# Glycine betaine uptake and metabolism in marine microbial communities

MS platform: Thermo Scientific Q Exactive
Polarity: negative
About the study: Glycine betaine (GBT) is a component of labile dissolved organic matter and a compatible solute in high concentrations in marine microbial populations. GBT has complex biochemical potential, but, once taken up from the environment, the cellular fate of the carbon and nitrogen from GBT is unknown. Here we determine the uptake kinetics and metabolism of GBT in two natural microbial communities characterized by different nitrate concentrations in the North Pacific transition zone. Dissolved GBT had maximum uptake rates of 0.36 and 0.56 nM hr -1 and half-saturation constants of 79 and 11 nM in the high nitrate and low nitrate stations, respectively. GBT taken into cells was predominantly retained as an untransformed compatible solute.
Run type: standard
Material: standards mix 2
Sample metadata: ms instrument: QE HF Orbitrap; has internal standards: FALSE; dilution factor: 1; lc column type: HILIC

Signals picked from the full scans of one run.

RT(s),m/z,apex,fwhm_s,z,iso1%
444,82.0399,9.1e5,5,-,-
444,92.0243,7.0e5,3,-,-
444,110.0348,6.9e5,13,-,-
446,61.0003,1.4e6,22,-,-
447,73.0283,1.4e6,85,-,-
449,100.0394,9.5e5,53,-,-
451,61.0171,7.3e5,12,-,-
452,101.0233,2.4e8,68,1,4
453,60.9959,7.2e6,26,-,-
453,103.0389,1.6e6,5,-,-
455,62.9961,8.2e6,881,-,-
455,137.0235,4.0e6,15,1,9
455,103.0276,1.5e6,68,-,-
457,60.9830,1.5e6,20,-,-
458,60.8695,7.2e5,18,-,-
459,93.0335,1.5e6,16,-,-
459,83.0127,1.0e6,65,-,-
460,132.0557,7.5e5,5,-,-
465,60.0080,3.1e6,64,-,-
465,328.0457,8.1e6,20,1,11
467,80.9157,4.2e6,13,-,-
467,106.0400,4.0e6,4,-,-
467,60.9831,1.3e6,5,-,-
467,83.0239,9.8e5,9,-,-
468,78.9177,3.6e6,14,-,-
470,80.9640,9.4e5,39,-,-
470,140.9184,7.2e5,13,-,-
471,60.8696,8.8e5,15,-,-
471,132.0558,7.6e5,7,-,-
472,61.0010,1.1e6,6,-,-
472,61.1146,9.2e5,16,-,-
473,60.9879,7.0e6,51,-,-
473,60.9831,1.4e6,8,-,-
474,103.0390,6.6e7,16,1,4
475,61.0010,1.4e6,9,-,-
476,85.0284,2.6e6,14,-,-
477,83.0239,1.1e6,5,-,-
479,60.0080,2.4e6,44,-,-
481,60.9830,1.5e6,15,-,-
482,267.0739,6.0e6,17,1,11
